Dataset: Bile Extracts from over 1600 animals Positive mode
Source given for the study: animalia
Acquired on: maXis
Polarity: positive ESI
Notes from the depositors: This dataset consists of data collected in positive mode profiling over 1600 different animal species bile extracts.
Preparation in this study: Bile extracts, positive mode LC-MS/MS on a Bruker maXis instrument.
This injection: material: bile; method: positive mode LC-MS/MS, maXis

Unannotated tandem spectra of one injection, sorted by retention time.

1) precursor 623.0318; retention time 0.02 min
[331.9531,13];
[393.9685,23];
[413.9765,19];
[415.9737,18];
[455.9846,22];
[475.9912,23];
[477.9917,36];
[540.0074,100];
[558.0145,34];
[623.0320,91]

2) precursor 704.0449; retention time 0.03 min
[336.7296,5];
[400.9406,6];
[601.9646,9];
[602.0031,10];
[624.1090,6];
[644.0104,100];
[645.0192,25]

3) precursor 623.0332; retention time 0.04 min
[331.9532,14];
[393.9734,22];
[413.9793,15];
[415.9702,13];
[455.9863,23];
[475.9935,22];
[477.9869,33];
[540.0056,100];
[558.0156,30];
[623.0350,97]

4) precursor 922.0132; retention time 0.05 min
[301.1441,3];
[678.0098,3];
[789.9910,4];
[922.0126,100]

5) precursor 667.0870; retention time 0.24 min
[122.9250,17];
[158.9680,38];
[169.9870,13];
[200.9544,17];
[226.9543,100];
[242.9249,64];
[258.8963,33];
[362.9229,23];
[540.0116,15];
[622.0298,76]

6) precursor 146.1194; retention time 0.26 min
[98.1001,7];
[102.0612,6];
[112.0930,6];
[130.0724,5];
[132.0700,8];
[133.0736,6];
[133.0912,17];
[144.1053,100];
[146.1190,50]

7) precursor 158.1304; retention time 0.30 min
[97.0803,4];
[100.0587,3];
[101.0629,48];
[103.0478,5];
[112.0922,3];
[113.0634,5];
[114.0679,9];
[115.0694,3];
[126.1038,100];
[127.0953,4]

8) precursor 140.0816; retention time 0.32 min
[95.0342,8];
[95.0626,11];
[96.0608,23];
[109.0473,8];
[112.0892,23];
[120.0380,7];
[125.0635,7];
[127.0532,22];
[138.0567,11];
[140.0826,100]

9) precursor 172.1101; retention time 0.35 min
[99.0348,5];
[106.0735,4];
[109.0705,4];
[111.0558,5];
[113.0525,6];
[114.0695,100];
[115.0771,10];
[117.0573,10];
[124.0870,5];
[140.0857,5]

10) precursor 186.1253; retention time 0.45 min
[98.1005,14];
[99.0457,6];
[113.0587,3];
[114.0350,11];
[114.0688,100];
[115.0717,5];
[126.1001,5];
[128.0857,6];
[129.0548,14];
[140.0741,3]

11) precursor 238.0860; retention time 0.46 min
[110.0742,100];
[111.0780,16];
[128.1045,9];
[140.0814,22];
[144.1027,6];
[165.0682,7];
[168.1069,7];
[196.0991,44];
[206.0598,42];
[238.0880,6]

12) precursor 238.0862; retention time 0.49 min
[110.0743,100];
[111.0780,12];
[125.0936,9];
[137.0488,8];
[140.0823,67];
[168.1076,9];
[190.0962,9];
[196.0969,30];
[206.0615,51];
[238.0889,9]

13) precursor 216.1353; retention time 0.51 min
[114.0694,65];
[126.0697,18];
[128.0468,44];
[141.0678,42];
[142.0779,19];
[143.0737,26];
[152.0409,26];
[184.1074,100];
[185.1062,35];
[216.1325,17]

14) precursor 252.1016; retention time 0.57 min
[108.0139,10];
[140.0833,34];
[148.0978,6];
[177.0347,98];
[178.0391,7];
[195.1158,30];
[204.0791,6];
[219.1021,6];
[220.0758,100];
[221.0716,10]

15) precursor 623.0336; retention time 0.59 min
[331.9518,13];
[393.9712,27];
[413.9737,16];
[455.9902,26];
[475.9921,28];
[477.9888,42];
[540.0074,100];
[541.0008,15];
[558.0157,40];
[623.0289,93]

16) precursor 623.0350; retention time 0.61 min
[331.9554,16];
[393.9695,23];
[413.9791,15];
[455.9791,20];
[475.9930,28];
[477.9884,46];
[540.0070,100];
[541.0108,20];
[558.0143,37];
[623.0303,90]

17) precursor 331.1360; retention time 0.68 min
[140.0893,12];
[142.0611,8];
[144.1061,12];
[158.0934,12];
[177.0637,100];
[178.0681,9];
[202.1181,9];
[216.1367,11];
[244.0394,10];
[299.1341,7]

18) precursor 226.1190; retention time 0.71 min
[112.0851,9];
[116.0750,14];
[124.0910,9];
[127.0526,15];
[140.0844,38];
[142.0897,100];
[152.0820,54];
[153.0876,16];
[166.0639,14];
[194.0957,14]

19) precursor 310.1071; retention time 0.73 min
[109.0421,9];
[126.1054,83];
[127.0534,34];
[128.0507,16];
[155.0845,15];
[158.1318,100];
[222.0555,7];
[236.0320,8];
[237.0399,15];
[266.0775,14]

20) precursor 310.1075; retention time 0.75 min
[109.0442,9];
[126.1051,75];
[127.0520,21];
[128.0482,14];
[155.0855,10];
[158.1307,100];
[222.0540,12];
[236.0266,6];
[237.0408,22];
[266.0829,11]

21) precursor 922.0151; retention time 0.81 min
[224.1077,3];
[291.1234,3];
[300.1234,4];
[309.1303,4];
[320.0962,4];
[338.1310,4];
[343.0495,3];
[389.1487,4];
[513.1348,4];
[922.0089,100]

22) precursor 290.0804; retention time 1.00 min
[116.0759,12];
[140.0843,20];
[148.0878,11];
[152.0842,10];
[162.0724,14];
[176.0824,100];
[177.0912,85];
[178.0966,37];
[258.0572,26];
[258.1153,11]

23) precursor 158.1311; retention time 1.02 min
[100.1177,4];
[110.0665,4];
[112.0934,4];
[114.0354,16];
[115.0357,4];
[126.0652,5];
[126.1054,100];
[127.1082,17];
[129.0611,4];
[158.1329,5]

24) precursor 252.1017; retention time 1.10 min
[110.0746,100];
[125.0982,15];
[126.1069,17];
[136.0908,14];
[139.0524,15];
[140.0833,16];
[178.0996,17];
[194.0607,13];
[206.0617,75];
[208.0607,18]

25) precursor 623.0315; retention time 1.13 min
[331.9522,15];
[393.9738,23];
[413.9749,17];
[415.9691,15];
[455.9851,19];
[475.9948,21];
[477.9899,44];
[540.0049,100];
[558.0178,31];
[623.0325,79]

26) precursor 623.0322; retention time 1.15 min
[393.9651,20];
[413.9795,19];
[415.9725,14];
[455.9847,21];
[475.9945,28];
[477.9884,40];
[540.0054,100];
[541.0085,13];
[558.0173,37];
[623.0303,99]

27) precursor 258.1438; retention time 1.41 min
[126.0671,23];
[142.0895,60];
[168.0767,27];
[170.1176,100];
[171.1238,27];
[186.0801,11];
[200.1028,44];
[214.1211,11];
[229.1533,11];
[230.0815,10]

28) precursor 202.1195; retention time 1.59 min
[112.0525,4];
[113.0364,10];
[114.0331,58];
[128.0488,19];
[129.0551,100];
[130.0596,15];
[131.0599,4];
[141.0721,3];
[158.0946,25];
[159.0885,4]

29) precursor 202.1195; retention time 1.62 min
[100.0518,8];
[113.0371,10];
[114.0337,48];
[115.0370,4];
[128.0492,32];
[129.0560,100];
[130.0379,9];
[130.0616,24];
[141.0711,7];
[158.0943,30]

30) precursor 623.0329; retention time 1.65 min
[331.9512,11];
[393.9706,23];
[413.9705,14];
[415.9706,17];
[455.9870,21];
[475.9950,26];
[477.9887,36];
[540.0063,100];
[558.0170,35];
[623.0309,90]

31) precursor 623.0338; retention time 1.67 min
[331.9545,13];
[393.9703,25];
[413.9766,16];
[415.9703,14];
[455.9883,24];
[475.9975,21];
[477.9901,41];
[540.0057,100];
[558.0177,32];
[623.0336,85]

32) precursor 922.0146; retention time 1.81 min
[154.0617,3];
[269.1018,3];
[347.0518,3];
[789.9940,3];
[922.0186,100]

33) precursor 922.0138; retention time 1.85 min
[140.0833,4];
[191.0271,4];
[193.0870,3];
[265.7502,4];
[271.0934,4];
[280.1075,4];
[297.1023,4];
[677.9570,4];
[922.0181,100]

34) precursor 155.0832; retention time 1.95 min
[95.0636,8];
[111.0580,13];
[112.0660,31];
[115.0547,7];
[127.0537,11];
[140.0609,100];
[141.0607,14];
[155.0792,17]

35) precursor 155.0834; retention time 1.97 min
[109.0428,6];
[111.0597,7];
[112.0421,6];
[112.0675,35];
[113.0732,11];
[127.0527,15];
[140.0233,10];
[140.0598,100];
[141.0603,13];
[155.0834,29]

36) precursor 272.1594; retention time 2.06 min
[155.0856,20];
[170.0892,20];
[181.0809,26];
[196.1076,100];
[199.1014,15];
[200.1030,20];
[212.1044,15];
[228.1323,37];
[243.0915,18];
[272.1613,32]

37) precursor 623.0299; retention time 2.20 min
[331.9546,14];
[393.9712,23];
[413.9749,13];
[415.9647,13];
[455.9868,24];
[475.9958,21];
[477.9891,37];
[540.0065,93];
[558.0180,29];
[623.0301,100]

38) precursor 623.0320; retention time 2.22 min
[331.9533,15];
[393.9693,26];
[413.9772,17];
[415.9703,11];
[455.9865,26];
[475.9970,25];
[477.9869,36];
[540.0050,100];
[558.0184,37];
[623.0322,96]

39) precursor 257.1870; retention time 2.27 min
[124.0789,9];
[140.0833,10];
[142.0904,47];
[166.0992,9];
[170.1192,100];
[171.1268,10];
[198.0932,9];
[212.1074,7];
[229.1502,10];
[257.1873,73]

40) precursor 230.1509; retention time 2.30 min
[112.0707,7];
[123.0609,8];
[140.0824,15];
[146.0708,7];
[155.0853,56];
[156.0895,15];
[184.1076,14];
[198.1261,100];
[199.1264,11];
[217.0832,6]

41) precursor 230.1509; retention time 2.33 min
[110.0628,6];
[124.0864,7];
[129.0579,6];
[140.0822,15];
[155.0845,44];
[168.1219,8];
[184.1101,18];
[198.1227,100];
[199.1289,12];
[230.1521,27]

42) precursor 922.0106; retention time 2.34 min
[160.9688,3];
[272.0701,4];
[302.1143,3];
[304.0963,12];
[411.2153,3];
[922.0182,100]

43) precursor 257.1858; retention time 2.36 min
[124.0766,9];
[140.0797,6];
[142.0899,39];
[166.1005,6];
[170.1186,100];
[171.1246,9];
[184.0800,5];
[198.1206,10];
[229.1488,8];
[257.1854,90]

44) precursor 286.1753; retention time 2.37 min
[155.0824,54];
[181.0833,77];
[182.0952,25];
[184.1109,29];
[210.1239,100];
[212.1029,41];
[214.1196,36];
[242.1087,29];
[242.1479,67];
[286.1749,30]

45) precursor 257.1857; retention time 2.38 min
[124.0737,11];
[142.0887,54];
[143.0905,6];
[166.0986,8];
[167.0733,4];
[170.1199,100];
[171.1223,11];
[198.1228,8];
[229.1573,7];
[257.1860,91]

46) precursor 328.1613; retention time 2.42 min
[126.0714,11];
[128.0486,100];
[152.0612,10];
[153.0427,10];
[153.0717,11];
[155.0838,10];
[166.0626,26];
[233.0375,18];
[284.1196,11];
[285.1260,13]

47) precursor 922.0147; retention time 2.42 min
[166.1077,4];
[232.0808,5];
[264.1272,4];
[304.0507,4];
[304.0964,13];
[334.1464,4];
[378.0423,4];
[622.0261,4];
[790.0082,4];
[922.0040,100]

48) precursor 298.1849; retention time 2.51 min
[96.0873,19];
[109.0801,15];
[127.0512,16];
[140.0874,19];
[152.1175,34];
[166.1009,15];
[208.1094,57];
[266.1622,100];
[267.1634,22];
[298.1866,29]

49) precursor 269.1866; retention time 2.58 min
[138.0720,10];
[155.0804,11];
[181.0855,22];
[196.1078,29];
[197.0826,14];
[198.0860,20];
[228.1336,18];
[236.1032,13];
[241.1592,36];
[269.1862,100]

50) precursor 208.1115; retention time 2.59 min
[95.0671,9];
[107.0503,8];
[135.0910,10];
[140.0839,100];
[163.0844,10];
[166.0980,9];
[179.1212,12];
[180.0911,18];
[192.1116,30];
[208.1096,11]

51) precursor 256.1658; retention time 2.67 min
[140.0858,61];
[166.1002,67];
[168.0915,100];
[170.1217,24];
[181.0906,25];
[184.1074,28];
[198.1253,39];
[209.0931,19];
[210.1232,42];
[256.1648,28]

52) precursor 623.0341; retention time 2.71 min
[331.9526,12];
[393.9720,19];
[413.9739,17];
[415.9718,15];
[455.9867,18];
[475.9948,20];
[477.9914,39];
[540.0065,100];
[558.0206,30];
[623.0321,75]

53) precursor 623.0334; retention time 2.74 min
[393.9683,26];
[413.9748,18];
[415.9747,16];
[455.9860,20];
[475.9945,27];
[477.9890,41];
[540.0079,100];
[541.0071,12];
[558.0163,34];
[623.0316,90]

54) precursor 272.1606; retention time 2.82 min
[155.0824,36];
[170.0957,22];
[181.0887,92];
[182.0945,27];
[196.1100,100];
[197.0812,36];
[198.0881,52];
[199.0979,56];
[213.1088,21];
[228.1362,70]

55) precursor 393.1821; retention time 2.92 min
[126.0229,10];
[140.0816,12];
[149.0284,33];
[192.1165,16];
[194.0910,10];
[196.0795,11];
[268.1701,100];
[269.1739,19];
[270.1840,29];
[393.1804,57]

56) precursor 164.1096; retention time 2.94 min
[103.0548,4];
[105.0734,8];
[106.0694,24];
[107.0765,100];
[108.0774,8];
[122.0651,6];
[122.0993,38];
[123.0860,4];
[123.1043,4];
[138.0598,6]

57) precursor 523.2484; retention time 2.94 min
[246.1484,10];
[352.2264,13];
[354.2398,100];
[355.2479,30];
[397.2509,11];
[398.2407,22];
[507.2490,17];
[508.2561,9];
[521.2664,11];
[523.2476,58]

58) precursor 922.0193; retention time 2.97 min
[192.0442,3];
[338.0406,3];
[411.1514,4];
[413.0777,3];
[446.1884,4];
[530.2659,3];
[648.2714,3];
[664.1152,3];
[789.9862,3];
[922.0145,100]

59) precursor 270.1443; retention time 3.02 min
[128.0483,18];
[155.0357,20];
[181.0645,11];
[182.0612,13];
[196.0744,28];
[196.1110,12];
[197.0814,100];
[198.0887,29];
[199.0959,11];
[226.1166,37]

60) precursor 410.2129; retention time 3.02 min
[112.0898,30];
[166.1024,30];
[196.0724,33];
[236.0682,22];
[249.0943,21];
[267.1050,25];
[292.1162,22];
[304.1029,16];
[378.1844,100];
[379.1839,22]

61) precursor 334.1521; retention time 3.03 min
[127.0519,21];
[140.0851,11];
[200.0824,12];
[217.1125,11];
[218.1034,14];
[220.0712,30];
[231.1247,10];
[241.1092,11];
[250.0904,17];
[302.1245,100]

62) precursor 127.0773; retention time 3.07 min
[98.0395,96];
[98.0755,29];
[110.0626,13];
[111.0549,5];
[111.0705,5];
[112.0537,8];
[113.0611,100];
[114.0336,6];
[114.0663,22];
[124.0286,5]

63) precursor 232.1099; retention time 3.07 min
[109.0435,34];
[110.0772,16];
[114.0314,8];
[116.0734,12];
[127.0513,100];
[128.0489,13];
[129.0559,28];
[130.0617,11];
[149.0763,8];
[199.1632,9]

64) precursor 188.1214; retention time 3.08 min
[119.0603,5];
[120.0803,7];
[131.0620,5];
[132.0702,10];
[133.0785,10];
[145.0728,5];
[147.0887,8];
[161.1089,16];
[173.0950,10];
[188.1194,100]

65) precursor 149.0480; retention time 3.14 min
[98.0325,57];
[106.0609,52];
[107.0731,90];
[111.0442,61];
[132.0902,50];
[133.0142,100];
[140.0766,49]

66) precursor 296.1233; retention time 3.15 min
[136.0793,10];
[163.0955,10];
[164.0763,26];
[178.1026,15];
[191.0883,12];
[206.0945,100];
[207.0993,15];
[222.1313,11];
[250.0815,9];
[266.1585,34]

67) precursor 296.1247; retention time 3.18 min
[127.0532,16];
[138.0633,15];
[163.0986,29];
[164.0748,43];
[178.0994,23];
[191.0967,39];
[192.0770,16];
[206.0943,100];
[207.0980,19];
[266.1553,15]

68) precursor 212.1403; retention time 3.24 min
[96.0848,10];
[112.0917,19];
[127.0474,9];
[128.0518,7];
[137.0765,8];
[140.0827,100];
[141.0745,12];
[166.1017,13];
[167.0923,7];
[192.1171,11]

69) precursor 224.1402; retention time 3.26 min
[121.0809,10];
[140.0831,24];
[154.1053,9];
[164.1221,14];
[166.0987,17];
[190.0726,9];
[192.0741,9];
[192.1140,100];
[193.1169,13];
[219.0276,13]

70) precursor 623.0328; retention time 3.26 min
[331.9523,12];
[393.9683,21];
[413.9751,14];
[415.9715,10];
[455.9882,20];
[475.9914,21];
[477.9873,38];
[540.0057,100];
[558.0158,33];
[623.0322,89]

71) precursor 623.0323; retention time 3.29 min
[393.9682,21];
[413.9769,15];
[415.9720,16];
[455.9865,22];
[475.9950,25];
[477.9881,40];
[540.0073,100];
[558.0162,32];
[603.2523,15];
[623.0300,99]

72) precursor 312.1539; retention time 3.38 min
[108.0138,14];
[126.0251,100];
[128.0163,7];
[147.1236,8];
[157.1053,10];
[159.1191,11];
[197.1354,8];
[199.1481,7];
[247.1745,7];
[250.1211,8]

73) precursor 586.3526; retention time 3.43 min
[126.0255,19];
[199.1490,13];
[208.0611,13];
[227.1449,21];
[337.2478,31];
[461.3343,42];
[462.2696,26];
[462.3398,14];
[568.3521,25];
[586.3489,100]

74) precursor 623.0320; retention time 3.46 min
[331.9538,12];
[393.9704,19];
[413.9744,15];
[415.9718,13];
[455.9881,20];
[475.9933,22];
[477.9895,36];
[540.0057,98];
[558.0174,30];
[623.0310,100]

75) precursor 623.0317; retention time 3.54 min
[331.9538,13];
[393.9717,24];
[413.9737,15];
[415.9727,14];
[455.9857,22];
[475.9930,20];
[477.9887,37];
[540.0065,100];
[558.0175,34];
[623.0313,96]

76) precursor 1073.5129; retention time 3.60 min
[126.0248,10];
[335.2357,32];
[336.2400,9];
[337.2517,15];
[460.2508,100];
[461.2557,32];
[462.2658,98];
[463.2701,23];
[478.2628,11];
[480.2771,15]

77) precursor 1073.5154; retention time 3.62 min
[126.0256,14];
[335.2371,42];
[336.2419,9];
[337.2480,18];
[460.2503,100];
[461.2534,29];
[462.2658,74];
[463.2704,20];
[478.2603,12];
[480.2742,18]

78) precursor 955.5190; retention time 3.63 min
[126.0268,15];
[157.1013,7];
[227.1481,7];
[317.2243,14];
[335.2371,61];
[336.2376,16];
[460.2509,100];
[461.2567,23];
[462.1931,5];
[462.2511,14]

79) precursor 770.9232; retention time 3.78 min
[335.2357,17];
[353.2470,12];
[460.2513,25];
[478.2607,55];
[479.2648,17];
[496.2718,100];
[497.2743,32];
[498.2726,10];
[514.2817,57];
[515.2861,18]

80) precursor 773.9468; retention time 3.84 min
[337.2522,15];
[462.2659,100];
[463.2695,29];
[464.2677,9];
[480.2763,44];
[481.2799,13];
[482.2773,4];
[498.2861,29];
[499.2897,9];
[516.2979,11]

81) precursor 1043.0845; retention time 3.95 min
[462.2648,68];
[463.2667,22];
[480.2767,61];
[498.2881,72];
[499.2883,20];
[516.2991,48];
[538.2803,100];
[539.2836,29];
[1031.5977,48];
[1032.5928,27]

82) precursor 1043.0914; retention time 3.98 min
[462.2654,65];
[463.2697,24];
[480.2776,63];
[498.2875,77];
[499.2916,22];
[516.2993,49];
[538.2794,100];
[539.2839,30];
[1031.5975,46];
[1032.5984,28]

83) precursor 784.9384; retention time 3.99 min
[337.2511,18];
[462.2654,88];
[463.2704,31];
[480.2767,37];
[481.2799,10];
[498.2880,26];
[502.2598,11];
[520.2696,22];
[538.2823,100];
[539.2825,27]

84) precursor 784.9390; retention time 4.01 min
[337.2511,20];
[462.2652,100];
[463.2682,26];
[480.2761,36];
[481.2817,15];
[498.2899,24];
[502.2623,12];
[520.2715,27];
[538.2799,96];
[539.2832,28]

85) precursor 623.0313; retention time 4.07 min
[393.9688,22];
[413.9753,15];
[415.9716,15];
[455.9880,21];
[475.9939,23];
[477.9890,41];
[540.0062,100];
[541.0076,13];
[558.0169,35];
[623.0311,94]

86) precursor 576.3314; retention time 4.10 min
[126.0243,16];
[208.0666,14];
[227.1432,16];
[319.2427,20];
[337.2509,46];
[338.2563,10];
[462.2669,100];
[463.2673,27];
[464.2647,9];
[480.2814,12]

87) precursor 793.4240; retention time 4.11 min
[337.2504,20];
[462.2034,11];
[462.2655,100];
[463.2676,41];
[464.2672,9];
[480.2770,35];
[481.2790,13];
[498.2903,19];
[500.2139,9];
[538.2807,22]

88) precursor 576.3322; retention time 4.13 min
[126.0246,16];
[199.1503,11];
[208.0654,15];
[227.1449,14];
[319.2385,17];
[337.2535,58];
[338.2583,14];
[462.2657,100];
[463.2687,31];
[464.2654,11]

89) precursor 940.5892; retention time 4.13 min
[337.2540,29];
[338.2510,8];
[462.2674,100];
[463.2645,28];
[464.2580,13];
[480.2783,40];
[481.2782,10];
[498.2858,17];
[499.2964,7];
[516.3068,10]

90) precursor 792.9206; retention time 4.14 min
[337.2498,22];
[462.2644,100];
[463.2609,27];
[464.2666,10];
[480.2751,35];
[481.2840,12];
[498.2882,18];
[500.2136,10];
[520.2700,7];
[538.2798,21]

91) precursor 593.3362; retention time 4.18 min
[450.3090,18];
[451.3109,7];
[468.3215,100];
[469.2320,2];
[469.3239,27];
[470.3286,6];
[572.2589,2];
[575.3253,12];
[576.3292,4];
[593.3350,36]

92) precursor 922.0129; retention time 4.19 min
[319.2471,7];
[337.2527,20];
[462.2689,78];
[463.2268,9];
[463.2645,22];
[464.2657,8];
[480.2752,35];
[481.2790,6];
[498.2869,14];
[922.0099,100]

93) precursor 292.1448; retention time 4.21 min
[179.0921,12];
[191.0894,38];
[206.1012,11];
[207.0989,11];
[208.1129,25];
[219.0771,32];
[220.0837,12];
[222.1281,100];
[223.1311,33];
[292.1453,47]

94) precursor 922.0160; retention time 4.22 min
[337.2513,21];
[338.2573,6];
[408.3075,14];
[462.2667,100];
[463.2710,25];
[464.2677,9];
[480.2744,31];
[481.2771,7];
[498.2788,5];
[922.0172,52]

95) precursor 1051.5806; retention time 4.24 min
[462.2648,58];
[463.2733,21];
[480.2767,60];
[498.2867,58];
[499.2930,21];
[516.3002,42];
[538.2808,100];
[539.2818,31];
[1031.5890,22];
[1032.5966,19]

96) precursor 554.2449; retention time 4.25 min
[148.0092,3];
[184.0737,6];
[232.0603,3];
[337.2496,5];
[462.2676,3];
[518.2285,4];
[536.2296,14];
[537.2422,5];
[539.3361,3];
[554.2449,100]

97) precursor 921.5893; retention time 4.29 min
[337.2529,17];
[353.2484,11];
[406.2924,43];
[407.2989,10];
[462.2661,100];
[463.2711,27];
[464.2697,8];
[480.2762,33];
[481.2810,9];
[498.2896,20]

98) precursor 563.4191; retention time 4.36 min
[124.0885,9];
[418.2814,18];
[436.2980,21];
[438.3069,11];
[531.3894,100];
[532.3932,34];
[560.2631,12];
[561.2767,10];
[561.3116,12];
[563.4165,42]

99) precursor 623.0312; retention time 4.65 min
[393.9717,24];
[413.9733,14];
[415.9721,13];
[455.9856,17];
[475.9933,21];
[477.9887,37];
[540.0058,100];
[541.0078,11];
[558.0151,30];
[623.0325,98]

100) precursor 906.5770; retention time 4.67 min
[201.1653,2];
[208.0637,2];
[339.2668,3];
[354.2775,2];
[464.2808,100];
[465.2845,30];
[466.2834,8];
[482.2915,10];
[483.2937,3];
[500.3038,2]

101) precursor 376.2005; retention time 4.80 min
[222.1272,4];
[292.1418,32];
[293.1469,9];
[294.1508,3];
[306.1564,4];
[316.1778,15];
[318.1574,5];
[344.1731,100];
[345.1786,19];
[376.2029,8]

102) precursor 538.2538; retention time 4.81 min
[148.0072,56];
[184.0760,33];
[337.2476,15];
[395.2594,17];
[413.2652,14];
[484.2504,23];
[502.2449,18];
[520.2333,22];
[536.2323,16];
[538.2485,100]

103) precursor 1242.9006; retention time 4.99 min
[355.2624,25];
[373.2725,70];
[374.2762,19];
[391.2827,11];
[426.3202,100];
[427.3235,27];
[431.2752,31];
[817.5829,62];
[818.5859,32];
[839.5668,18]

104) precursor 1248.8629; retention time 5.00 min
[373.2724,13];
[374.2767,10];
[426.3206,14];
[427.3235,12];
[431.2755,100];
[432.2783,26];
[818.5830,9];
[839.5649,48];
[840.5683,28];
[841.5709,8]

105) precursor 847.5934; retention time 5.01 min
[355.2620,12];
[367.2612,71];
[368.2648,19];
[373.2716,10];
[385.2715,100];
[386.2750,27];
[403.2823,38];
[404.2863,10];
[421.2925,17];
[439.3032,17]

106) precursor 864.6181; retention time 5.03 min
[367.2624,48];
[368.2656,15];
[385.2723,100];
[386.2764,27];
[403.2829,60];
[404.2846,15];
[421.2926,41];
[439.3039,69];
[440.3071,22];
[461.2853,30]

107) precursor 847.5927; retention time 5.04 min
[355.2616,14];
[367.2608,67];
[368.2651,19];
[373.2711,11];
[385.2717,100];
[386.2758,26];
[403.2816,38];
[404.2838,9];
[421.2930,18];
[439.3031,13]

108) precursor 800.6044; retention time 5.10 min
[355.2612,100];
[356.2903,54];
[357.2940,19];
[369.2438,25];
[370.2436,24];
[373.2726,49];
[387.2512,34];
[388.2547,35];
[411.2442,22];
[414.2939,27]

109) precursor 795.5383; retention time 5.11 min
[311.2013,11];
[351.2323,8];
[355.2621,19];
[369.2409,74];
[370.2440,19];
[373.2724,7];
[387.2509,100];
[388.2549,26];
[409.2328,28];
[410.2366,8]

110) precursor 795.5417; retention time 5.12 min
[311.1993,15];
[355.2621,79];
[356.2645,9];
[369.2410,70];
[370.2446,19];
[373.2707,31];
[387.2524,100];
[388.2540,27];
[409.2339,26];
[410.2386,7]

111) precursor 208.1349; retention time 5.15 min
[103.0572,4];
[105.0736,13];
[106.0691,20];
[120.0632,2];
[120.0833,6];
[121.0920,49];
[122.0937,4];
[134.0989,100];
[135.1013,14];
[178.0800,2]

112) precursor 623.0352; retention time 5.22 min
[393.9725,21];
[413.9788,12];
[415.9673,13];
[455.9906,16];
[475.9899,20];
[477.9885,38];
[540.0067,100];
[541.0096,12];
[558.0144,33];
[623.0344,85]

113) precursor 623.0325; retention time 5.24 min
[351.9590,12];
[393.9685,16];
[415.9693,19];
[455.9839,18];
[475.9948,23];
[477.9904,38];
[540.0074,100];
[541.0096,12];
[558.0146,32];
[623.0335,83]

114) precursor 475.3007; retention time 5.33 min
[173.1419,12];
[184.0753,24];
[353.2462,23];
[354.2617,12];
[399.2473,13];
[431.2298,12];
[473.2572,12];
[473.2966,23];
[473.3241,23];
[475.3030,100]

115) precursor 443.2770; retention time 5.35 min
[95.0848,5];
[131.0894,4];
[143.0889,5];
[173.0933,4];
[184.0713,6];
[223.1476,5];
[267.1624,5];
[410.2966,10];
[427.2823,6];
[443.2766,100]

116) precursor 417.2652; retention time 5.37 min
[107.0896,25];
[119.0907,100];
[120.0913,15];
[131.0859,13];
[135.0825,15];
[157.1070,12];
[213.1310,14];
[223.1493,12];
[381.2343,15];
[399.2454,17]

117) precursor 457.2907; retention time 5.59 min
[157.1047,2];
[184.0756,4];
[199.1472,2];
[239.1456,2];
[337.2319,2];
[342.2627,2];
[413.2814,2];
[455.2465,3];
[455.3841,2];
[457.2905,100]

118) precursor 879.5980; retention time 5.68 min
[184.0754,2];
[369.2768,2];
[445.2906,10];
[446.2926,3];
[455.2798,2];
[457.2911,100];
[458.2924,27];
[459.2252,2];
[459.3040,14];
[460.2962,2]
